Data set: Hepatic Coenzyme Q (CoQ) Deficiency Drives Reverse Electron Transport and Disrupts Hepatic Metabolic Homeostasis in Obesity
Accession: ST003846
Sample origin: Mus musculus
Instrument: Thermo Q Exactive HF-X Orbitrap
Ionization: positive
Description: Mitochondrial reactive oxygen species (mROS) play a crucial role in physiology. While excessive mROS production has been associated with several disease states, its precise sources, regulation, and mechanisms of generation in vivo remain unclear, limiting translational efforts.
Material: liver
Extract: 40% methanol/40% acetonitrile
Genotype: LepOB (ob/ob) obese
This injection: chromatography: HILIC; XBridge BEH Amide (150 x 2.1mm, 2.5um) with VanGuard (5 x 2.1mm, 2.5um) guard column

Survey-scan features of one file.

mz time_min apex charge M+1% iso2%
262.907 9.48 4.5e4 - - -
218.984 9.48 4.5e4 - - -
220.926 9.48 3.9e4 - - -
284.889 9.48 2.6e4 - - -
237.979 9.48 2.0e4 - - -
109.029 9.51 1.4e5 - - -
243.027 9.51 7.1e4 - - -
195.968 9.51 2.3e4 - - -
157.084 9.51 1.8e4 - - -
144.063 9.51 1.4e4 - - -
283.019 9.53 9.3e4 - - -
261.037 9.53 6.1e4 - - -
177.958 9.53 5.2e4 - - -
305.001 9.53 5.2e4 - - -
240.916 9.53 2.6e4 - - -
322.070 9.53 2.4e4 - - -
124.938 9.53 1.6e4 - - -
225.016 9.53 1.6e4 - - -
278.064 9.56 2.2e4 - - -
277.140 9.56 2.1e4 - - -
316.188 9.56 1.8e4 - - -
116.011 9.56 1.4e4 - - -
272.172 9.56 1.4e4 - - -
164.009 9.58 1.5e5 - - -
324.059 9.58 1.2e5 - - -
185.991 9.58 9.0e4 - - -
112.051 9.58 6.0e4 - - -
207.972 9.58 4.3e4 - - -
346.041 9.58 3.1e4 - - -
120.966 9.58 2.6e4 - - -
305.949 9.58 2.4e4 - - -
221.000 9.58 2.1e4 - - -
261.110 9.58 1.9e4 - - -
247.965 9.58 1.7e4 - - -
112.087 9.60 2.5e4 - - -
130.967 9.60 2.1e4 - - -
631.150 9.63 1.4e5 1 20 -
153.101 9.63 1.5e4 - - -
194.058 9.66 1.6e4 - - -
251.056 9.68 1.5e4 - - -
152.057 9.71 4.9e4 - - -
386.047 9.71 4.6e4 - - -
335.064 9.71 1.6e4 - - -
237.016 9.73 2.0e5 - - -
273.037 9.73 1.8e5 1 7 -
313.029 9.73 1.4e5 - - -
140.995 9.73 6.7e4 - - -
139.039 9.73 3.8e4 - - -
291.047 9.73 2.8e4 - - -
255.027 9.73 2.7e4 - - -
538.198 9.73 1.8e4 - - -
335.011 9.75 6.8e4 - - -
305.001 9.75 4.3e4 - - -
129.052 9.75 3.9e4 - - -
269.115 9.75 3.1e4 - - -
225.016 9.75 2.7e4 - - -
261.037 9.78 1.5e5 - - -
283.019 9.78 1.1e5 - - -
251.070 9.78 2.6e4 - - -
127.039 9.78 1.4e4 - - -
479.151 9.81 3.2e4 - - -
229.088 9.83 1.9e5 2 19 -
457.169 9.83 1.3e5 1 20 -
214.048 9.83 4.5e4 - - -
340.081 9.83 3.3e4 - - -
362.086 9.83 2.1e4 - - -
263.038 9.85 8.9e4 - - -
271.040 9.85 3.1e4 - - -
254.975 9.85 3.0e4 - - -
240.998 9.85 2.5e4 - - -
359.026 9.85 2.2e4 - - -
297.022 9.85 1.9e4 - - -
161.024 9.85 1.5e4 - - -
260.049 9.88 1.0e5 - - -
519.091 9.88 6.7e4 - - -
198.089 9.88 3.7e4 - - -
521.089 9.88 3.3e4 - - -
330.098 9.88 3.2e4 - - -
472.001 9.88 2.9e4 - - -
450.158 9.88 2.5e4 - - -
282.048 9.88 2.4e4 - - -
303.048 9.88 2.3e4 - - -
651.106 9.88 1.9e4 - - -
146.915 9.88 1.4e4 - - -
307.083 9.90 1.7e5 - - -
144.950 9.90 1.3e5 - - -
635.142 9.90 1.2e5 1 30 -
678.066 9.90 9.8e4 - - -
450.019 9.90 9.6e4 - - -
162.993 9.90 8.0e4 - - -
233.994 9.90 7.4e4 - - -
192.967 9.90 5.0e4 - - -
261.048 9.90 4.7e4 - - -
145.046 9.90 4.4e4 - - -
120.983 9.90 4.2e4 - - -
235.992 9.90 3.5e4 - - -
223.045 9.90 3.1e4 - - -
734.002 9.90 2.6e4 - - -
258.110 9.90 2.2e4 - - -
80.940 9.90 2.1e4 - - -
194.965 9.90 2.1e4 - - -
147.045 9.90 2.0e4 - - -
369.005 9.90 2.0e4 - - -
120.011 9.90 1.7e4 - - -
283.045 9.90 1.6e4 - - -
236.128 9.90 1.4e4 - - -
236.916 9.92 7.3e4 - - -
718.037 9.92 7.2e4 1 34 47
147.013 9.92 6.3e4 - - -
670.079 9.92 6.1e4 - - -
337.143 9.92 4.8e4 - - -
140.997 9.92 4.0e4 - - -
712.020 9.92 4.0e4 - - -
104.953 9.92 3.8e4 - - -
307.585 9.92 2.8e4 - - -
162.969 9.92 2.2e4 - - -
122.981 9.92 1.9e4 - - -
105.974 9.92 1.7e4 - - -
308.081 9.92 1.5e4 - - -
240.056 9.94 1.5e5 1 12 -
178.123 9.94 1.4e5 - - -
164.007 9.94 5.8e4 - - -
187.004 9.94 2.6e4 - - -
408.180 9.94 1.9e4 - - -
196.885 9.94 1.9e4 - - -
399.347 9.94 1.7e4 - - -
94.066 9.94 1.5e4 - - -
162.009 9.96 1.6e5 - - -
147.977 9.96 1.3e5 - - -
146.948 9.96 6.1e4 - - -
179.064 9.96 3.4e4 - - -
171.993 9.96 2.6e4 - - -
240.181 9.96 2.5e4 - - -
146.916 9.96 1.9e4 - - -
144.552 9.96 1.8e4 - - -
105.934 9.96 1.5e4 - - -
232.170 9.96 1.3e4 - - -
669.079 9.99 1.8e5 - - -
144.951 9.99 1.1e5 - - -
671.074 9.99 9.3e4 1 31 -
187.012 9.99 8.4e4 - - -
192.888 9.99 7.8e4 - - -
265.887 9.99 5.7e4 - - -
103.937 9.99 3.7e4 - - -
740.020 9.99 3.7e4 - - -
657.123 9.99 3.5e4 - - -
561.198 9.99 3.2e4 - - -
172.988 9.99 2.9e4 - - -
572.236 9.99 2.7e4 - - -
189.997 9.99 2.2e4 - - -
185.959 9.99 1.9e4 - - -
145.414 9.99 1.9e4 - - -
714.018 9.99 1.7e4 - - -
145.416 9.99 1.4e4 - - -
86.097 10.01 1.1e5 - - -
263.050 10.01 1.1e5 1 25 -
242.054 10.01 7.2e4 - - -
220.895 10.01 6.2e4 - - -
422.068 10.01 5.6e4 - - -
328.205 10.01 5.3e4 - - -
146.949 10.01 4.9e4 - - -
287.022 10.01 4.9e4 - - -
304.098 10.01 3.6e4 - - -
242.126 10.01 3.1e4 - - -
214.895 10.01 3.0e4 - - -
208.181 10.01 2.7e4 - - -
433.284 10.01 2.7e4 - - -
464.115 10.01 2.6e4 - - -
212.105 10.01 2.4e4 - - -
144.887 10.01 2.2e4 - - -
236.910 10.01 2.1e4 - - -
133.076 10.01 1.8e4 - - -
344.114 10.01 1.6e4 - - -
219.186 10.01 1.4e4 - - -
125.000 10.03 1.1e5 - - -
185.071 10.03 9.3e4 - - -
184.118 10.03 8.5e4 - - -
124.087 10.03 7.1e4 - - -
308.069 10.03 6.6e4 - - -
184.027 10.03 6.4e4 - - -
404.057 10.03 3.9e4 - - -
250.941 10.03 3.2e4 - - -
132.965 10.03 2.8e4 - - -
163.123 10.03 2.6e4 - - -
184.164 10.03 2.5e4 - - -
285.179 10.03 2.4e4 - - -
224.028 10.03 2.4e4 - - -
295.098 10.03 2.3e4 - - -
300.007 10.03 2.2e4 - - -
234.912 10.03 2.1e4 - - -
395.196 10.03 2.1e4 - - -
252.123 10.03 2.0e4 - - -
80.050 10.03 1.6e4 - - -
334.002 10.03 1.5e4 - - -
389.121 10.05 1.4e5 - - -
210.899 10.05 1.4e5 - - -
228.037 10.05 1.1e5 - - -
340.028 10.05 8.9e4 - - -
194.886 10.05 6.7e4 - - -
222.893 10.05 5.8e4 - - -
427.106 10.05 4.7e4 - - -
449.088 10.05 4.6e4 - - -
179.126 10.05 2.2e4 - - -
326.014 10.05 2.0e4 - - -
219.109 10.05 1.9e4 - - -
386.046 10.05 1.8e4 - - -
262.013 10.05 1.6e4 - - -
167.049 10.05 1.5e4 - - -
207.006 10.07 1.7e5 - - -
278.064 10.07 1.5e5 - - -
184.029 10.07 8.5e4 - - -
184.120 10.07 6.5e4 - - -
267.885 10.07 5.6e4 - - -
282.042 10.07 4.8e4 - - -
362.010 10.07 4.3e4 - - -
268.030 10.07 3.4e4 - - -
326.983 10.07 3.4e4 - - -
252.940 10.07 2.8e4 - - -
180.102 10.07 2.4e4 - - -
345.002 10.07 2.0e4 - - -
221.139 10.07 1.9e4 - - -
673.072 10.07 1.8e4 - - -
304.023 10.07 1.8e4 - - -
321.131 10.07 1.7e4 - - -
126.103 10.07 1.4e4 - - -
118.123 10.07 1.4e4 - - -
305.001 10.10 1.3e5 - - -
145.015 10.10 9.6e4 - - -
109.029 10.10 7.6e4 - - -
192.102 10.10 5.3e4 - - -
226.211 10.10 5.2e4 - - -
147.013 10.10 4.6e4 - - -
179.118 10.10 3.0e4 - - -
691.061 10.10 2.6e4 - - -
103.976 10.10 2.6e4 - - -
188.092 10.10 1.7e4 - - -
95.061 10.10 1.6e4 - - -
346.233 10.10 1.6e4 - - -
144.918 10.12 3.2e4 - - -
178.116 10.12 2.9e4 - - -
168.964 10.12 2.1e4 - - -
125.016 10.12 2.0e4 - - -
273.921 10.12 1.7e4 - - -
174.113 10.12 1.6e4 - - -
224.891 10.12 1.3e4 - - -
179.035 10.14 7.1e4 - - -
241.156 10.14 2.3e4 - - -
292.127 10.14 2.2e4 - - -
336.153 10.14 2.0e4 - - -
403.151 10.14 1.9e4 - - -
386.124 10.16 7.1e4 - - -
261.077 10.16 4.4e4 - - -
457.161 10.16 3.0e4 - - -
145.079 10.16 2.7e4 - - -
196.145 10.16 2.1e4 - - -
528.199 10.16 1.8e4 - - -
282.048 10.16 1.8e4 - - -
235.061 10.16 1.8e4 - - -
283.045 10.16 1.7e4 - - -
232.141 10.16 1.7e4 - - -
504.180 10.16 1.4e4 - - -
97.992 10.19 1.6e5 - - -
222.113 10.19 9.3e4 - - -
288.087 10.19 6.9e4 - - -
501.199 10.19 3.9e4 - - -
287.092 10.19 2.8e4 - - -
277.071 10.19 2.6e4 - - -
334.137 10.19 2.4e4 - - -
359.026 10.19 2.1e4 - - -
431.165 10.19 1.7e4 - - -
360.147 10.19 1.6e4 - - -
126.092 10.19 1.4e4 - - -
277.201 10.19 1.4e4 - - -
130.159 10.21 8.5e4 - - -
177.124 10.21 4.4e4 - - -
240.916 10.21 1.8e4 - - -
227.035 10.23 3.4e4 - - -
257.100 10.23 3.0e4 - - -
293.103 10.23 1.7e4 - - -
156.980 10.23 1.6e4 - - -
90.064 10.25 3.9e4 - - -
145.047 10.25 2.0e4 - - -
144.919 10.25 2.0e4 - - -
302.103 10.25 1.9e4 - - -
316.082 10.25 1.7e4 - - -
106.066 10.28 1.4e4 - - -
212.897 10.30 1.2e5 - - -
297.022 10.30 2.0e4 - - -
242.907 10.30 1.6e4 - - -
278.106 10.30 1.5e4 - - -
405.010 10.32 8.4e4 - - -
300.126 10.32 3.5e4 - - -
189.073 10.32 3.1e4 - - -
426.992 10.32 2.3e4 - - -
168.150 10.32 1.8e4 - - -
324.147 10.32 1.7e4 - - -
422.036 10.35 6.8e4 - - -
330.137 10.35 3.8e4 - - -
197.130 10.35 2.1e4 - - -
302.206 10.35 1.9e4 - - -
346.233 10.35 1.4e4 - - -
395.196 10.35 1.4e4 - - -
146.165 10.35 1.4e4 - - -
391.284 10.37 8.2e4 - - -
265.116 10.37 6.4e4 - - -
315.087 10.37 2.2e4 - - -
520.333 10.37 2.1e4 - - -
414.270 10.37 1.9e4 - - -
228.196 10.37 1.6e4 - - -
324.846 10.39 5.2e4 - - -
144.102 10.39 3.3e4 - - -
227.176 10.39 1.5e4 - - -
218.934 10.39 1.5e4 - - -
236.128 10.39 1.4e4 - - -
274.941 10.42 9.3e4 - - -
276.940 10.42 8.1e4 - - -
335.125 10.42 5.8e4 - - -
322.848 10.42 4.7e4 - - -
251.056 10.42 2.5e4 - - -
302.144 10.42 2.3e4 - - -
371.163 10.42 2.3e4 - - -
372.319 10.42 2.2e4 - - -
195.073 10.42 1.9e4 - - -
232.170 10.42 1.6e4 - - -
97.992 10.44 1.7e5 - - -
326.844 10.44 2.5e4 - - -
278.938 10.44 2.3e4 - - -
220.926 10.44 1.9e4 - - -
193.131 10.46 1.6e4 - - -
87.092 10.46 1.4e4 - - -
393.298 10.49 5.1e4 - - -
186.912 10.49 3.5e4 - - -
235.100 10.49 2.0e4 - - -
130.098 10.49 1.5e4 - - -
215.126 10.49 1.4e4 - - -
144.919 10.49 1.4e4 - - -
194.079 10.51 2.9e4 - - -
226.905 10.51 2.3e4 - - -
334.865 10.51 2.3e4 - - -
221.090 10.51 1.7e4 - - -
183.149 10.53 1.4e4 - - -
333.058 10.55 3.6e4 - - -
252.123 10.55 1.9e4 - - -
655.170 10.60 6.9e4 - - -
393.209 10.60 1.6e4 - - -
195.174 10.60 1.4e4 - - -
102.969 10.63 1.4e4 - - -
389.132 10.65 5.1e4 - - -
226.988 10.65 1.9e4 - - -
144.951 10.67 3.0e4 - - -
138.055 10.67 1.9e4 - - -
164.074 10.70 1.3e5 1 7 -
102.055 10.70 1.1e5 - - -
165.139 10.70 5.7e4 - - -
234.918 10.74 1.8e5 - - -
413.266 10.76 4.9e4 - - -
274.910 10.79 5.9e4 - - -
316.188 10.79 2.3e4 - - -
402.883 10.79 1.7e4 - - -
250.892 10.81 1.9e4 - - -
298.097 10.84 3.3e4 - - -
296.918 10.86 1.6e4 - - -
250.094 10.88 6.3e4 - - -
336.129 10.88 1.7e4 - - -
400.142 10.90 1.7e4 - - -
318.900 10.93 2.8e4 - - -
241.156 10.93 1.7e4 - - -
392.907 10.95 1.8e4 - - -
168.946 10.98 9.9e4 - - -
249.064 11.00 2.1e4 - - -
684.256 11.02 2.2e4 - - -
152.949 11.05 1.4e4 - - -
689.211 11.05 1.4e4 - - -
308.886 11.07 2.3e4 - - -
219.109 11.07 1.5e4 - - -
327.596 11.10 2.8e4 - - -
351.099 11.10 1.8e4 - - -
654.186 11.10 1.7e4 - - -
250.949 11.13 1.8e4 - - -
133.080 11.15 1.4e4 - - -
340.882 11.17 2.4e4 - - -
116.002 11.17 1.5e4 - - -
350.896 11.20 3.0e4 - - -
261.110 11.20 2.5e4 - - -
144.928 11.25 5.7e4 - - -
744.083 11.25 4.9e4 - - -
115.089 11.25 1.3e4 - - -
167.154 11.27 1.4e4 - - -
374.858 11.34 2.1e4 - - -
175.083 11.34 1.4e4 - - -
508.003 11.47 1.1e5 - - -
529.985 11.47 2.0e4 - - -
179.035 11.49 3.2e4 - - -
118.123 11.49 1.4e4 - - -
191.154 11.52 4.9e4 - - -
357.123 11.52 2.6e4 - - -
318.202 11.52 1.6e4 - - -
144.951 11.59 2.7e4 - - -
195.073 11.59 1.6e4 - - -
425.045 11.67 2.1e4 - - -
